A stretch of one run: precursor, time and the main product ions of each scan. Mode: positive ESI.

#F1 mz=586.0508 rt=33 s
Mass | 558.0162 | 586.0471 | 393.9715 | 559.0071 | 475.9995 | 456.0030 | 557.9481 | 413.9716 | 494.0030 | 455.9779
Rel. Int. | 100 | 26 | 20 | 13 | 13 | 11 | 10 | 10 | 7 | 7

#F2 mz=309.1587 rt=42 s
Mass | 275.0905 | 225.0746 | 181.0492 | 231.0648 | 260.0680 | 129.0246 | 276.0915 | 274.0545 | 226.0815 | 180.0876
Rel. Int. | 100 | 95 | 88 | 43 | 41 | 21 | 17 | 14 | 13 | 12

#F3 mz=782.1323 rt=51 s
Mass | 144.0802 | 622.0290 | 145.0836 | 161.1056 | 540.0020
Rel. Int. | 100 | 18 | 13 | 11 | 2

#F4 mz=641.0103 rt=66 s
Mass | 602.0211 | 582.0257 | 603.0215 | 455.9885 | 518.0015 | 540.0109 | 637.9820 | 583.0108 | 520.0002 | 562.0096
Rel. Int. | 100 | 16 | 16 | 12 | 11 | 8 | 7 | 7 | 7 | 7

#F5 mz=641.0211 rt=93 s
Mass | 602.0228 | 603.0234 | 582.0147 | 455.9785 | 561.9971 | 517.9963 | 540.0126 | 622.0342 | 393.9765 | 583.0292
Rel. Int. | 100 | 24 | 19 | 12 | 11 | 10 | 10 | 10 | 9 | 7

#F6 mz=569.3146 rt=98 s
Mass | 569.3171 | 490.0171 | 311.8110 | 305.9221 | 365.0016
Rel. Int. | 100 | 4 | 3 | 3 | 3

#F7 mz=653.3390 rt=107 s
Mass | 653.3363 | 602.0373 | 623.0274
Rel. Int. | 100 | 11 | 5

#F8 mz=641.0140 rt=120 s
Mass | 602.0231 | 603.0245 | 540.0014 | 582.0139 | 619.9527 | 542.0156 | 622.0253 | 136.0766 | 331.9510 | 393.9740
Rel. Int. | 100 | 18 | 13 | 13 | 10 | 9 | 7 | 7 | 6 | 6

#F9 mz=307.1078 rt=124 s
Mass | 261.1029 | 262.1065 | 307.1106 | 146.0571 | 233.1055 | 144.0839 | 236.1089 | 263.9041 | 167.0547 | 203.9359
Rel. Int. | 100 | 22 | 14 | 3 | 3 | 3 | 3 | 3 | 3 | 3

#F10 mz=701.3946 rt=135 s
Mass | 701.3916 | 644.0048 | 480.9525 | 485.8383 | 184.1474 | 463.9159
Rel. Int. | 100 | 15 | 4 | 3 | 3 | 3

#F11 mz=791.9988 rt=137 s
Mass | 263.1389 | 110.0700 | 310.1400 | 527.7410 | 264.1428 | 311.1345 | 528.2387 | 464.2142 | 421.7019 | 492.2190
Rel. Int. | 100 | 36 | 16 | 15 | 14 | 11 | 10 | 10 | 10 | 10

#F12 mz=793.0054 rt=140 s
Mass | 263.1372 | 110.0704 | 310.1397 | 464.2159 | 264.1422 | 729.9468 | 311.1336 | 443.2021 | 655.2883 | 421.1768
Rel. Int. | 100 | 45 | 18 | 13 | 12 | 9 | 9 | 9 | 8 | 8

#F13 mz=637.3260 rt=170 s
Mass | 344.1714 | 343.1661 | 637.3239 | 345.1771 | 512.2360 | 469.2588 | 602.0250 | 513.2327 | 468.2512 | 346.1770
Rel. Int. | 100 | 35 | 22 | 21 | 16 | 14 | 10 | 4 | 3 | 3

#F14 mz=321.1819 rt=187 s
Mass | 150.0918 | 108.0803 | 136.0746 | 168.1031 | 178.0860 | 126.0899 | 196.0960 | 275.1697 | 109.0830 | 285.1546
Rel. Int. | 100 | 90 | 68 | 50 | 38 | 25 | 20 | 13 | 10 | 10

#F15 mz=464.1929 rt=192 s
Mass | 203.0701 | 288.1590 | 204.0737 | 289.1618 | 137.0577 | 323.0192 | 175.0748 | 288.1183 | 464.1979 | 290.1689
Rel. Int. | 100 | 84 | 15 | 15 | 13 | 8 | 6 | 6 | 3 | 3

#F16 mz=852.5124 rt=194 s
Mass | 852.5087 | 810.2669 | 102.0573 | 159.0899 | 226.1225 | 416.9802 | 167.0698 | 340.1308
Rel. Int. | 100 | 2 | 1 | 1 | 1 | 1 | 1 | 1

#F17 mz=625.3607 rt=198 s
Mass | 622.0290 | 623.0320 | 540.0057 | 477.9885 | 558.0175 | 468.2490 | 475.9941 | 393.9704 | 541.0099 | 455.9868
Rel. Int. | 100 | 31 | 15 | 6 | 5 | 4 | 4 | 4 | 4 | 3

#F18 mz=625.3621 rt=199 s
Mass | 622.0284 | 623.0314 | 540.0064 | 477.9900 | 558.0160 | 468.2486 | 541.0108 | 475.9941 | 455.9874 | 393.9708
Rel. Int. | 100 | 30 | 15 | 6 | 5 | 5 | 4 | 4 | 4 | 3

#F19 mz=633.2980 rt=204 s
Mass | 508.2107 | 401.1389 | 633.2966 | 383.1336 | 509.2171 | 402.1441 | 470.2627 | 384.1301 | 622.0171 | 595.3516
Rel. Int. | 100 | 85 | 64 | 54 | 44 | 26 | 25 | 24 | 20 | 16

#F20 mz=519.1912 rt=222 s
Mass | 519.1899 | 473.1825 | 367.1373 | 474.1799 | 400.1579 | 383.1628 | 413.1474 | 280.1042 | 319.1365 | 184.0754
Rel. Int. | 100 | 37 | 23 | 8 | 8 | 6 | 5 | 5 | 5 | 5

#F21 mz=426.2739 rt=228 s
Mass | 301.1905 | 302.1953 | 426.2766 | 300.1820 | 272.1500 | 339.2113 | 158.0971 | 303.1919 | 321.2077 | 151.1157
Rel. Int. | 100 | 35 | 30 | 22 | 9 | 8 | 8 | 7 | 7 | 7

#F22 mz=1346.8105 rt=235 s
Mass | 274.0917 | 204.0867 | 186.0754 | 292.1008 | 217.0808 | 167.0350 | 197.0428 | 126.0547 | 275.0946 | 144.0669
Rel. Int. | 100 | 52 | 47 | 33 | 15 | 13 | 12 | 12 | 12 | 10

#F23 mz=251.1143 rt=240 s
Mass | 182.0495 | 134.0454 | 165.0235 | 183.0506 | 135.0485 | 152.0537 | 194.0490 | 149.9967 | 184.0397 | 167.0215
Rel. Int. | 100 | 32 | 12 | 10 | 6 | 6 | 5 | 5 | 5 | 4

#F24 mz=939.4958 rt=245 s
Mass | 571.3246 | 549.3439 | 572.3260 | 550.3489 | 446.2359 | 573.3342 | 425.2672 | 271.2077 | 571.2401 | 448.2590
Rel. Int. | 100 | 47 | 25 | 14 | 10 | 10 | 6 | 5 | 5 | 4

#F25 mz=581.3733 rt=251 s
Mass | 424.2570 | 423.2518 | 422.2388 | 300.1822 | 550.3516 | 425.2627 | 549.3384 | 257.1655 | 299.1762 | 301.1861
Rel. Int. | 100 | 48 | 47 | 32 | 29 | 26 | 23 | 19 | 19 | 9

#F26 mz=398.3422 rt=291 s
Mass | 398.3415 | 98.0962
Rel. Int. | 100 | 1

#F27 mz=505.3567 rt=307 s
Mass | 256.1917 | 255.1870 | 381.2794 | 505.3560 | 241.1743 | 380.2706 | 143.0820 | 503.2910 | 382.2865 | 179.0612
Rel. Int. | 100 | 60 | 34 | 20 | 13 | 9 | 8 | 6 | 6 | 6

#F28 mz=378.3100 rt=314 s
Mass | 305.2932 | 332.3069 | 378.3076 | 306.3009 | 334.3225 | 333.2965 | 337.2081 | 240.2690 | 331.9526 | 222.1161
Rel. Int. | 100 | 45 | 34 | 24 | 18 | 9 | 9 | 7 | 5 | 4

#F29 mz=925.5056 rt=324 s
Mass | 187.1065 | 472.3031 | 922.0007 | 473.3075 | 209.0930 | 499.2826 | 123.0387 | 923.0179 | 474.3054 | 706.3369
Rel. Int. | 100 | 26 | 23 | 15 | 14 | 12 | 11 | 10 | 9 | 9

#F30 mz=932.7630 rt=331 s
Mass | 187.1058 | 188.1111 | 129.1023 | 316.1490 | 209.0902 | 499.2803 | 720.3556 | 181.1012 | 612.3693 | 242.1867
Rel. Int. | 100 | 13 | 11 | 11 | 10 | 7 | 6 | 6 | 5 | 5

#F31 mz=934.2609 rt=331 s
Mass | 187.1077 | 129.1007 | 209.0919 | 188.1120 | 298.1412 | 499.2836 | 316.1488 | 300.1534 | 500.2861 | 181.0958
Rel. Int. | 100 | 24 | 12 | 10 | 8 | 7 | 7 | 5 | 4 | 4

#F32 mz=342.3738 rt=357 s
Mass | 342.3738 | 186.2195 | 202.2138 | 187.2265 | 184.2062 | 175.0338 | 161.0701 | 163.0715 | 199.1576
Rel. Int. | 100 | 13 | 7 | 7 | 6 | 3 | 3 | 2 | 2

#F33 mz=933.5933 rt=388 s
Mass | 494.3233 | 184.0719 | 495.3276 | 104.1066 | 516.3207 | 496.3260 | 476.3143 | 258.1097 | 440.2742 | 299.2529
Rel. Int. | 100 | 44 | 22 | 14 | 4 | 3 | 3 | 3 | 3 | 3

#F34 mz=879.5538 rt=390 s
Mass | 299.2563 | 440.2759 | 422.2761 | 300.2602 | 379.2274 | 441.2835 | 457.2287 | 268.2648 | 216.0588 | 622.0240
Rel. Int. | 100 | 36 | 16 | 15 | 8 | 8 | 7 | 6 | 6 | 5

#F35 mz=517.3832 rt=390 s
Mass | 184.0729 | 517.3851 | 457.2311 | 104.1061 | 146.9830 | 487.3806 | 311.2585 | 458.2314 | 124.9983 | 459.2336
Rel. Int. | 100 | 92 | 57 | 31 | 19 | 16 | 13 | 12 | 11 | 8

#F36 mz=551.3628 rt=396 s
Mass | 180.1021 | 136.1111 | 259.1803 | 181.1050 | 301.1873 | 426.2791 | 300.1831 | 299.1725 | 516.3903 | 165.0902
Rel. Int. | 100 | 59 | 40 | 12 | 10 | 10 | 9 | 7 | 6 | 5

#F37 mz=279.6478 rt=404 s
Mass | 184.0733 | 124.9989 | 136.9300 | 172.9517 | 216.9782 | 154.9416 | 190.9624 | 240.1012 | 112.9931 | 180.9583
Rel. Int. | 100 | 79 | 44 | 38 | 34 | 30 | 30 | 27 | 22 | 21

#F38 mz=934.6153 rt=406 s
Mass | 542.3223 | 483.2493 | 543.3232 | 146.9809 | 337.2743 | 484.2505 | 184.0727 | 544.3309 | 539.3150 | 838.4971
Rel. Int. | 100 | 45 | 35 | 14 | 10 | 10 | 6 | 4 | 3 | 3

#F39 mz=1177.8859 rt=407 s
Mass | 357.2782 | 358.2817 | 375.2890 | 785.5914 | 339.2681 | 786.5949 | 376.2916 | 359.2843
Rel. Int. | 100 | 25 | 15 | 7 | 6 | 4 | 3 | 3

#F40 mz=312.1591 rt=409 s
Mass | 169.0648 | 141.0696 | 197.0574 | 227.0708 | 199.0764 | 103.0548 | 170.0656 | 131.0499 | 228.0753 | 142.0718
Rel. Int. | 100 | 88 | 31 | 27 | 23 | 12 | 11 | 10 | 9 | 9

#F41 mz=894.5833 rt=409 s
Mass | 502.2942 | 361.2730 | 362.2754 | 503.2960 | 484.2845 | 287.2367 | 501.3595 | 330.2805 | 216.0576 | 203.1832
Rel. Int. | 100 | 78 | 31 | 26 | 24 | 10 | 9 | 8 | 7 | 6

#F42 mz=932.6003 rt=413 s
Mass | 542.3206 | 483.2476 | 543.3239 | 104.1065 | 484.2491 | 544.3264 | 520.3417 | 485.2518
Rel. Int. | 100 | 44 | 25 | 23 | 12 | 4 | 2 | 2

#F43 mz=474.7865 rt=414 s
Mass | 184.0730 | 447.2379 | 429.2313 | 448.2435 | 104.1053 | 337.2133 | 337.2759 | 411.2178 | 185.0761 | 109.0658
Rel. Int. | 100 | 62 | 38 | 14 | 12 | 12 | 10 | 9 | 8 | 8

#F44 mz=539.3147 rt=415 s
Mass | 483.2474 | 104.1063 | 337.2719 | 146.9812 | 502.3283 | 473.1974 | 184.0726 | 337.2041 | 484.2508 | 240.0988
Rel. Int. | 100 | 47 | 20 | 16 | 13 | 12 | 11 | 10 | 5 | 5

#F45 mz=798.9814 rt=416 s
Mass | 104.1058 | 483.2479 | 542.3191 | 502.3280 | 184.0717 | 520.3412 | 337.2722 | 240.1012 | 484.2486 | 503.3290
Rel. Int. | 100 | 34 | 22 | 18 | 18 | 11 | 9 | 9 | 8 | 8

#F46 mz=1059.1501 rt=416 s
Mass | 542.3209 | 483.2476 | 104.1067 | 543.3248 | 520.3387 | 544.3372 | 184.0730 | 484.2499 | 534.3575 | 105.1100
Rel. Int. | 100 | 48 | 47 | 20 | 19 | 12 | 9 | 5 | 3 | 3

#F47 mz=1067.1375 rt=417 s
Mass | 520.3396 | 544.3389 | 184.0732 | 521.3406 | 104.1065 | 545.3404 | 542.3206 | 543.3260 | 522.3453 | 502.3311
Rel. Int. | 100 | 60 | 54 | 39 | 35 | 24 | 14 | 11 | 9 | 7

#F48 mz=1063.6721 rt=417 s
Mass | 520.3404 | 544.3399 | 184.0731 | 542.3230 | 104.1064 | 521.3422 | 545.3433 | 483.2487 | 1063.6735 | 543.3248
Rel. Int. | 100 | 91 | 57 | 35 | 32 | 30 | 29 | 18 | 11 | 11

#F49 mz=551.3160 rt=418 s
Mass | 104.1068 | 184.0728 | 343.1937 | 473.1926 | 502.3251 | 526.3228 | 337.2732 | 479.1860 | 337.2025 | 497.1968
Rel. Int. | 100 | 56 | 34 | 27 | 26 | 22 | 19 | 17 | 15 | 15

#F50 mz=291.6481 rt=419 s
Mass | 184.0725 | 104.1079 | 216.9787 | 198.9684 | 172.9521 | 124.9991 | 162.9453 | 180.9560 | 228.9798 | 136.9306
Rel. Int. | 100 | 67 | 44 | 34 | 33 | 32 | 25 | 21 | 21 | 21

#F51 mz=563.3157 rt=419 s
Mass | 507.2475 | 104.1065 | 184.0731 | 146.9813 | 343.1919 | 479.1817 | 463.2231 | 508.2499 | 361.2727 | 526.3235
Rel. Int. | 100 | 47 | 25 | 22 | 15 | 7 | 7 | 7 | 6 | 5

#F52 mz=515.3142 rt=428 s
Mass | 313.2728 | 146.9820 | 459.2458 | 104.1068 | 184.0768 | 240.0959 | 460.2663 | 239.2386 | 254.9957 | 478.2679
Rel. Int. | 100 | 85 | 38 | 17 | 17 | 10 | 6 | 5 | 5 | 5

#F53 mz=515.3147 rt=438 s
Mass | 459.2476 | 104.1065 | 313.2736 | 146.9817 | 478.3293 | 184.0730 | 216.9789 | 479.3309 | 449.1965 | 460.2516
Rel. Int. | 100 | 51 | 30 | 18 | 15 | 8 | 6 | 5 | 5 | 4

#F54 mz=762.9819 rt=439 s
Mass | 104.1067 | 459.2481 | 478.3290 | 518.3196 | 184.0731 | 515.3161 | 496.3376 | 313.2723 | 479.3366 | 478.2681
Rel. Int. | 100 | 23 | 22 | 21 | 17 | 11 | 9 | 9 | 6 | 5

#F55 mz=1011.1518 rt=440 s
Mass | 518.3209 | 104.1066 | 459.2469 | 519.3242 | 460.2509 | 496.3388 | 510.3560 | 515.3129 | 1011.1471 | 762.9747
Rel. Int. | 100 | 41 | 35 | 17 | 6 | 5 | 5 | 4 | 3 | 3

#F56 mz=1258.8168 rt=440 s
Mass | 104.1067 | 518.3205 | 496.3401 | 1011.1489 | 510.3540 | 459.2467 | 519.3225 | 1010.6540 | 1013.6544 | 763.4850
Rel. Int. | 100 | 60 | 23 | 22 | 21 | 16 | 16 | 15 | 10 | 10

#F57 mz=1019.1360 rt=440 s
Mass | 496.3395 | 184.0734 | 104.1066 | 497.3430 | 519.3246 | 478.3265 | 518.3217 | 673.2445 | 520.3279 | 991.6705
Rel. Int. | 100 | 34 | 30 | 24 | 10 | 9 | 9 | 8 | 7 | 7

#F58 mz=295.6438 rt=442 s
Mass | 256.0034 | 237.9936 | 214.9404 | 184.0714 | 274.0115 | 258.0055 | 272.9941 | 202.9420 | 188.9241 | 196.9290
Rel. Int. | 100 | 52 | 30 | 21 | 15 | 13 | 12 | 11 | 10 | 9

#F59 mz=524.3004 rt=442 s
Mass | 184.0726 | 478.3289 | 104.1058 | 240.0997 | 479.3309 | 496.3377 | 494.2321 | 125.0005 | 313.2721 | 419.2522
Rel. Int. | 100 | 34 | 22 | 16 | 15 | 11 | 10 | 9 | 7 | 7

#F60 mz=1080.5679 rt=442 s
Mass | 104.1067 | 518.3195 | 1044.5825 | 688.3293 | 459.2479 | 496.3389 | 1045.5768 | 519.3247 | 184.0715 | 316.9936
Rel. Int. | 100 | 92 | 53 | 50 | 37 | 28 | 28 | 24 | 21 | 20

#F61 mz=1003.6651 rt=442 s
Mass | 496.3409 | 518.3210 | 104.1059 | 459.2451 | 184.0721 | 497.3394 | 519.3247 | 478.3310 | 105.1061 | 520.3087
Rel. Int. | 100 | 97 | 67 | 50 | 44 | 35 | 26 | 11 | 6 | 5

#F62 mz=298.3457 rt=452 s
Mass | 298.3476 | 158.1880 | 184.0723 | 186.2213 | 95.0824 | 186.2019 | 141.9944 | 187.2245 | 240.0333 | 184.2024
Rel. Int. | 100 | 14 | 12 | 11 | 5 | 5 | 5 | 5 | 4 | 3

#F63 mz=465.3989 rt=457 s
Mass | 189.1269 | 149.0959 | 327.2902 | 175.1119 | 190.1322 | 150.0997 | 203.1459 | 411.3586 | 189.0977 | 174.1042
Rel. Int. | 100 | 77 | 17 | 13 | 11 | 11 | 8 | 6 | 6 | 5

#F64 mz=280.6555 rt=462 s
Mass | 184.0730 | 104.1072 | 136.9318 | 216.9762 | 172.9511 | 190.9602 | 180.9577 | 198.9675 | 162.9464 | 112.9904
Rel. Int. | 100 | 46 | 39 | 35 | 28 | 27 | 27 | 26 | 26 | 25

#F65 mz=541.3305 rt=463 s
Mass | 485.2634 | 104.1063 | 339.2889 | 146.9806 | 504.3449 | 184.0714 | 475.2122 | 240.0993 | 339.2203 | 486.2661
Rel. Int. | 100 | 58 | 30 | 24 | 13 | 12 | 8 | 6 | 6 | 5

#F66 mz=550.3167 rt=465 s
Mass | 184.0727 | 104.1023 | 504.3447 | 505.3426 | 522.3505 | 352.9747 | 124.9977 | 86.0965 | 181.0247 | 240.0992
Rel. Int. | 100 | 22 | 22 | 16 | 14 | 11 | 10 | 10 | 9 | 8

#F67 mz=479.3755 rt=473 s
Mass | 165.0909 | 184.0724 | 104.1055 | 166.0950 | 125.0001 | 240.0953 | 181.0286 | 205.1208 | 164.0816 | 206.1241
Rel. Int. | 100 | 21 | 15 | 11 | 8 | 6 | 5 | 4 | 3 | 3

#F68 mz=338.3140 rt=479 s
Mass | 268.2979 | 338.3164 | 269.3025 | 254.2831 | 181.0247 | 319.1949 | 147.1161
Rel. Int. | 100 | 45 | 13 | 11 | 7 | 6 | 5

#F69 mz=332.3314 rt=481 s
Mass | 240.2665 | 91.0535 | 332.3299 | 241.2724 | 136.1155 | 109.1015 | 203.1059 | 172.9440 | 100.9944 | 242.2733
Rel. Int. | 100 | 54 | 49 | 20 | 5 | 5 | 4 | 4 | 3 | 3

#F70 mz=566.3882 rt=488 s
Mass | 165.0902 | 427.3549 | 166.0952 | 191.1055 | 151.0761 | 205.1198 | 177.0894 | 546.3761 | 204.1159 | 371.3028
Rel. Int. | 100 | 11 | 10 | 5 | 5 | 4 | 3 | 2 | 2 | 2

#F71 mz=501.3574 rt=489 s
Mass | 501.3559 | 499.3828 | 141.0475 | 259.0047 | 395.9250 | 157.9230 | 389.8084
Rel. Int. | 100 | 13 | 5 | 5 | 5 | 5 | 5

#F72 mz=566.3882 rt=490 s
Mass | 165.0907 | 427.3551 | 205.1232 | 166.0942 | 428.3618 | 177.0907 | 191.1056 | 426.3456 | 179.1053 | 151.0736
Rel. Int. | 100 | 12 | 11 | 10 | 5 | 5 | 4 | 4 | 3 | 2

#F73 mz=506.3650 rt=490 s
Mass | 184.0735 | 104.1067 | 506.3575 | 124.9990 | 185.0761 | 86.0985 | 181.0295 | 240.0970 | 105.1087 | 230.7605
Rel. Int. | 100 | 74 | 21 | 15 | 13 | 7 | 7 | 6 | 4 | 4

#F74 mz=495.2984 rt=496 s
Mass | 184.0744 | 291.1225 | 273.1159 | 104.1045 | 309.1320 | 275.1543 | 271.0989 | 151.9734 | 124.9978 | 131.9882
Rel. Int. | 100 | 29 | 20 | 17 | 14 | 14 | 13 | 13 | 13 | 11

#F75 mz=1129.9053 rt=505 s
Mass | 359.2939 | 341.2845 | 360.2955 | 249.1783 | 323.2740 | 191.1799 | 155.0695 | 163.1469 | 223.1706 | 191.1472
Rel. Int. | 100 | 36 | 27 | 13 | 13 | 12 | 12 | 12 | 12 | 8

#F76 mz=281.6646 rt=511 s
Mass | 149.0224 | 184.0748 | 150.0257 | 124.9960 | 121.0273 | 167.0324 | 198.9595 | 118.9180 | 147.1148 | 156.8946
Rel. Int. | 100 | 17 | 14 | 11 | 11 | 8 | 8 | 7 | 6 | 6

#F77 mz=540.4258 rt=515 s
Mass | 340.3189 | 341.3253 | 283.2603 | 540.4276 | 123.1149 | 284.2676 | 102.0892 | 366.3391 | 165.0885 | 163.1476
Rel. Int. | 100 | 41 | 40 | 19 | 18 | 9 | 8 | 7 | 4 | 4

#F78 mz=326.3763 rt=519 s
Mass | 326.3776 | 186.2206 | 187.2218 | 190.9947 | 184.2070 | 158.9931
Rel. Int. | 100 | 46 | 7 | 3 | 3 | 2

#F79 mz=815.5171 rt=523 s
Mass | 815.5095 | 459.2245 | 184.0748 | 533.2344 | 133.0863 | 488.2924 | 241.0008 | 95.0842 | 105.0674
Rel. Int. | 100 | 4 | 4 | 4 | 3 | 3 | 3 | 3 | 3

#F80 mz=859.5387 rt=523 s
Mass | 859.5373 | 184.0755 | 622.0345 | 437.1791 | 239.1096 | 643.1869 | 175.1078 | 484.9981
Rel. Int. | 100 | 5 | 4 | 4 | 2 | 2 | 2 | 2

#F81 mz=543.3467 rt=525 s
Mass | 487.2802 | 104.1072 | 341.3031 | 146.9816 | 506.3597 | 184.0720 | 477.2274 | 240.1015 | 105.1112 | 216.9791
Rel. Int. | 100 | 51 | 29 | 22 | 15 | 13 | 8 | 7 | 6 | 5

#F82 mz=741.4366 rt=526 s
Mass | 741.4410 | 104.1064 | 184.0694 | 684.4349 | 495.1756 | 506.3564 | 524.3757 | 683.4216 | 507.3590 | 209.0776
Rel. Int. | 100 | 9 | 6 | 5 | 2 | 2 | 2 | 2 | 2 | 2

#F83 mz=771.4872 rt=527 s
Mass | 771.4851 | 104.1060 | 622.0317 | 181.0779 | 685.9534 | 184.0710 | 506.3619 | 240.0987 | 524.3724 | 522.7783
Rel. Int. | 100 | 5 | 3 | 2 | 2 | 2 | 2 | 2 | 2 | 1

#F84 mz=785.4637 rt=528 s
Mass | 785.4633 | 184.0743 | 104.1058 | 524.3752 | 506.3737 | 137.0576 | 727.4714 | 180.1023 | 507.3608 | 783.4824
Rel. Int. | 100 | 15 | 4 | 4 | 4 | 3 | 3 | 2 | 2 | 2

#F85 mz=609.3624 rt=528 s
Mass | 609.3600 | 551.3579 | 506.2987 | 523.2520 | 184.0706 | 104.1066 | 562.3191 | 245.0529 | 216.9796 | 594.5079
Rel. Int. | 100 | 6 | 2 | 2 | 2 | 2 | 2 | 2 | 1 | 1

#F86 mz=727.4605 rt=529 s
Mass | 727.4615 | 104.1063 | 184.0742 | 218.1671 | 485.2691 | 263.1296 | 260.2209 | 295.1231 | 267.0428 | 339.2221
Rel. Int. | 100 | 8 | 4 | 3 | 2 | 2 | 2 | 2 | 2 | 2

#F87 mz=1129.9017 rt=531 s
Mass | 359.2933 | 360.2974 | 341.2834 | 323.2726 | 195.1375 | 342.2862 | 249.1844 | 209.1530 | 223.1691 | 149.1315
Rel. Int. | 100 | 23 | 14 | 5 | 4 | 3 | 3 | 3 | 3 | 3

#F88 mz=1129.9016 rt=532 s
Mass | 359.2937 | 360.2970 | 341.2832 | 323.2721 | 195.1374 | 342.2863 | 249.1847 | 149.1317 | 209.1532 | 245.2258
Rel. Int. | 100 | 24 | 15 | 6 | 4 | 4 | 3 | 3 | 3 | 3

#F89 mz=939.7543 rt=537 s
Mass | 639.4862 | 357.2304 | 640.4896 | 339.2200 | 358.2339 | 375.2411 | 641.4919 | 340.2237
Rel. Int. | 100 | 45 | 39 | 21 | 9 | 8 | 7 | 3

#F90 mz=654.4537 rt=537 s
Mass | 336.1745 | 337.1798 | 355.1916 | 339.1823 | 354.1889 | 299.1154 | 271.0839 | 334.1701 | 269.0842 | 368.1651
Rel. Int. | 100 | 64 | 62 | 20 | 19 | 13 | 13 | 10 | 10 | 10

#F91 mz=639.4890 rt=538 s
Mass | 357.2312 | 339.2203 | 358.2366 | 340.2237 | 321.2106 | 375.2439 | 639.4868 | 376.2445 | 322.2128 | 362.2376
Rel. Int. | 100 | 98 | 18 | 18 | 18 | 13 | 11 | 3 | 3 | 3

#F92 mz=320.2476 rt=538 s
Mass | 121.0993 | 135.1130 | 97.1004 | 110.9726 | 149.1378 | 164.1155 | 93.0672 | 247.2399 | 205.1882 | 177.1639
Rel. Int. | 100 | 97 | 85 | 85 | 67 | 60 | 55 | 53 | 51 | 51

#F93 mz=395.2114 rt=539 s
Mass | 259.0611 | 241.0526 | 189.0044 | 257.0461 | 229.0508 | 337.1807 | 173.0094 | 355.1982 | 199.0247 | 174.9909
Rel. Int. | 100 | 35 | 18 | 17 | 17 | 16 | 15 | 14 | 13 | 13

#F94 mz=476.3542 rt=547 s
Mass | 165.0898 | 440.3289 | 164.0831 | 205.1236 | 458.3394 | 166.0957 | 441.3290 | 149.0915 | 203.1085 | 187.1498
Rel. Int. | 100 | 24 | 16 | 14 | 13 | 11 | 8 | 6 | 5 | 4

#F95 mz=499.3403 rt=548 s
Mass | 499.3379 | 481.3311 | 335.2562 | 184.0711 | 482.3290 | 497.3364 | 433.2598 | 336.2596 | 451.2751 | 165.0858
Rel. Int. | 100 | 32 | 26 | 15 | 11 | 7 | 6 | 6 | 5 | 5

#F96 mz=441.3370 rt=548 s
Mass | 165.0901 | 137.0944 | 166.0929 | 205.1258 | 149.1335 | 203.1801 | 278.0766 | 173.1275 | 382.3108 | 247.2092
Rel. Int. | 100 | 19 | 11 | 7 | 6 | 6 | 6 | 6 | 6 | 5

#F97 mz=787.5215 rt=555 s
Mass | 449.2568 | 787.5207 | 431.2464 | 450.2632 | 413.2347 | 432.2464 | 397.2650 | 785.4934 | 184.0747 | 414.2487
Rel. Int. | 100 | 69 | 47 | 28 | 28 | 25 | 9 | 7 | 6 | 6

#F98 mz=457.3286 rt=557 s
Mass | 457.3285 | 165.0915 | 149.0977 | 455.3051 | 321.2661 | 166.0909 | 105.0719 | 322.2802 | 187.1471 | 355.2378
Rel. Int. | 100 | 47 | 15 | 15 | 9 | 8 | 8 | 8 | 7 | 6

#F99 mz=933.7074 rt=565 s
Mass | 635.4558 | 636.4590 | 355.2156 | 337.2046 | 637.4621 | 373.2256 | 356.2187
Rel. Int. | 100 | 36 | 27 | 8 | 8 | 6 | 5

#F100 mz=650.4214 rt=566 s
Mass | 371.1872 | 373.1879 | 350.1539 | 353.1765 | 372.1927 | 370.1882 | 271.0850 | 215.0578 | 334.1590 | 355.1789
Rel. Int. | 100 | 37 | 32 | 28 | 20 | 19 | 19 | 16 | 13 | 12

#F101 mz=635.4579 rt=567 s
Mass | 355.2152 | 337.2052 | 373.2250 | 356.2181 | 635.4581 | 338.2085 | 321.2362 | 184.0740 | 374.2299 | 337.1616
Rel. Int. | 100 | 33 | 26 | 21 | 13 | 6 | 5 | 4 | 4 | 3

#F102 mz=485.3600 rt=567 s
Mass | 485.3624 | 321.2748 | 322.2751 | 337.2011 | 355.2143 | 373.2292 | 483.3574 | 338.1588 | 299.1815 | 338.2130
Rel. Int. | 100 | 49 | 23 | 19 | 14 | 9 | 4 | 4 | 4 | 4

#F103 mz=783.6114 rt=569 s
Mass | 485.3593 | 484.3521 | 486.3610 | 184.0741 | 321.2720 | 487.3716 | 483.3421 | 355.2153 | 455.1484 | 747.3137
Rel. Int. | 100 | 48 | 35 | 16 | 9 | 6 | 4 | 4 | 2 | 2

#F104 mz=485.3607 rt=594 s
Mass | 485.3603 | 321.2738 | 322.2774 | 187.0730 | 137.0588 | 78.0457 | 165.0916 | 166.0973 | 187.9557 | 173.1036
Rel. Int. | 100 | 18 | 7 | 2 | 2 | 2 | 2 | 2 | 2 | 2

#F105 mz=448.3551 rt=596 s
Mass | 191.1067 | 164.0828 | 165.0901 | 192.1106 | 189.0912 | 151.0732 | 152.0799 | 430.3508 | 203.1070 | 217.1195
Rel. Int. | 100 | 18 | 16 | 14 | 11 | 8 | 5 | 4 | 4 | 3

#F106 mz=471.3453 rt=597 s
Mass | 471.3440 | 321.2784 | 213.0896 | 322.2838 | 469.3262 | 243.0541 | 267.1635 | 303.1853 | 123.0393 | 417.2328
Rel. Int. | 100 | 15 | 7 | 4 | 3 | 2 | 2 | 2 | 2 | 1

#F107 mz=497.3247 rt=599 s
Mass | 155.0112 | 98.9832 | 303.1815 | 267.1620 | 184.0716 | 285.1734 | 173.0193 | 229.0428 | 104.1051 | 268.1638
Rel. Int. | 100 | 29 | 23 | 14 | 14 | 13 | 9 | 7 | 6 | 6

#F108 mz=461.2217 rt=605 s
Mass | 165.0905 | 166.0972 | 203.0211 | 189.0068 | 164.0827 | 205.1213 | 179.0708 | 191.0016 | 277.0708 | 461.2233
Rel. Int. | 100 | 11 | 11 | 10 | 8 | 8 | 8 | 6 | 6 | 6

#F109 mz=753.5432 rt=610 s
Mass | 592.4359 | 593.4410 | 610.4378 | 165.0896 | 611.4440 | 594.4241 | 328.1597 | 184.0717 | 626.4344 | 608.4373
Rel. Int. | 100 | 55 | 16 | 16 | 15 | 14 | 9 | 9 | 6 | 6

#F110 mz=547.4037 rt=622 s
Mass | 311.1891 | 293.1795 | 329.2004 | 312.1924 | 330.2066 | 334.2044 | 294.1764 | 313.1890
Rel. Int. | 100 | 28 | 22 | 19 | 5 | 4 | 4 | 3

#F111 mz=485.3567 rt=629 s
Mass | 485.3601 | 321.2768 | 179.0659 | 483.3437 | 187.0353 | 341.1213
Rel. Int. | 100 | 9 | 5 | 5 | 5 | 4

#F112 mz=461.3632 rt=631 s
Mass | 299.0619 | 225.0422 | 203.1061 | 165.0912 | 223.0627 | 281.0503 | 207.0320 | 285.0100 | 166.0995 | 300.0637
Rel. Int. | 100 | 89 | 78 | 67 | 44 | 27 | 14 | 14 | 13 | 12

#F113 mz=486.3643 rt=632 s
Mass | 486.3644 | 484.3507 | 234.9433 | 321.2805 | 331.2178 | 313.2139 | 322.2784 | 235.1028 | 179.1378 | 332.2173
Rel. Int. | 100 | 34 | 17 | 17 | 15 | 10 | 10 | 10 | 9 | 9

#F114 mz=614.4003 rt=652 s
Mass | 334.1597 | 335.1640 | 295.0998 | 332.1390 | 278.0960 | 275.0742 | 277.0887 | 255.0698 | 296.1008 | 333.1484
Rel. Int. | 100 | 46 | 43 | 29 | 20 | 19 | 17 | 15 | 13 | 12

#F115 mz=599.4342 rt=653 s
Mass | 337.2047 | 319.1930 | 338.2091 | 320.1993 | 355.2188 | 360.2177 | 339.2141
Rel. Int. | 100 | 51 | 20 | 10 | 4 | 3 | 3

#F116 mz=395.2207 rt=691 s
Mass | 174.9896 | 189.0067 | 173.0113 | 148.9626 | 131.0008 | 177.0012 | 158.9961 | 157.0149 | 184.9891 | 116.9832
Rel. Int. | 100 | 46 | 31 | 24 | 23 | 21 | 17 | 16 | 15 | 14

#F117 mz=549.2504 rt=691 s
Mass | 549.2481 | 331.2150 | 313.2028 | 521.2545 | 295.1927 | 490.2377 | 491.2358 | 547.3909 | 332.2227 | 314.2080
Rel. Int. | 100 | 15 | 11 | 7 | 4 | 3 | 3 | 3 | 3 | 2

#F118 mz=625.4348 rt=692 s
Mass | 622.0290 | 623.0320 | 540.0057 | 477.9904 | 558.0158 | 541.0097 | 475.9934 | 455.9882 | 393.9694 | 413.9770
Rel. Int. | 100 | 34 | 13 | 6 | 5 | 4 | 3 | 3 | 3 | 2

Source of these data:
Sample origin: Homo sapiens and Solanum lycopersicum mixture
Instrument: maXis
Serum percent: 75
Extract: 70/30 methanol/water, SPE Oasis HLB
Material: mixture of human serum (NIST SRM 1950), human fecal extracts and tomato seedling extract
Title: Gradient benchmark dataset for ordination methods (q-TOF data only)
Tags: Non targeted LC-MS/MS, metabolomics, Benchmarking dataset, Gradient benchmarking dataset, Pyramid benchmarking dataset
